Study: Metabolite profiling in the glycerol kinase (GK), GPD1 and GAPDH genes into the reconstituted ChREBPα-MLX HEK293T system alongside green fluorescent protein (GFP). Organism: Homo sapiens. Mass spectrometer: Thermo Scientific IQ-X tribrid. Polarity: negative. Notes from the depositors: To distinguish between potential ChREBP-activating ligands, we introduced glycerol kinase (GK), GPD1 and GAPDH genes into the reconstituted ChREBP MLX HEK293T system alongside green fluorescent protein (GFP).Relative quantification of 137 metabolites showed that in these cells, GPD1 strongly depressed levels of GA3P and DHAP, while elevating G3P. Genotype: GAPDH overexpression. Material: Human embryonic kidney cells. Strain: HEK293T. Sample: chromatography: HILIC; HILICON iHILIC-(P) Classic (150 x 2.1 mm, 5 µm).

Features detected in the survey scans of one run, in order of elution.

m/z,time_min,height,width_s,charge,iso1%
208.993,6.01,1.4e4,6,-,-
125.036,6.04,1.3e5,8,-,-
81.046,6.04,1.1e5,8,-,-
272.036,6.04,9.9e4,8,-,-
279.099,6.04,7.4e4,9,1,16
162.041,6.04,6.2e4,9,-,-
232.082,6.04,5.5e4,8,-,-
158.046,6.04,4.5e4,9,-,-
110.061,6.04,4.0e4,8,-,-
246.080,6.04,4.0e4,8,-,-
274.033,6.04,3.6e4,8,-,-
316.151,6.04,3.3e4,11,-,-
337.085,6.04,2.8e4,13,-,-
299.136,6.04,2.7e4,11,-,-
201.124,6.04,2.6e4,9,-,-
150.023,6.04,2.5e4,9,-,-
290.070,6.04,2.3e4,8,-,-
252.088,6.04,2.2e4,11,-,-
297.004,6.06,4.9e4,12,-,-
289.086,6.06,4.8e4,8,-,-
361.007,6.06,4.5e4,8,-,-
305.081,6.06,4.1e4,8,-,-
273.099,6.06,2.0e4,15,-,-
505.215,6.06,1.3e4,6,-,-
276.109,6.09,1.6e5,9,1,12
293.068,6.09,7.4e4,6,-,-
170.833,6.09,5.5e4,15,-,-
312.085,6.09,4.8e4,9,-,-
156.066,6.09,4.1e4,12,-,-
168.836,6.09,3.8e4,15,-,-
172.830,6.09,3.6e4,13,-,-
202.083,6.09,2.7e4,10,-,-
292.071,6.09,2.3e4,7,-,-
293.081,6.09,2.0e4,6,-,-
221.066,6.09,1.6e4,6,-,-
174.829,6.09,1.5e4,13,-,-
125.001,6.11,1.9e5,6,-,-
187.097,6.11,1.8e5,9,1,8
215.054,6.11,7.1e4,15,-,-
187.072,6.11,2.9e4,13,-,-
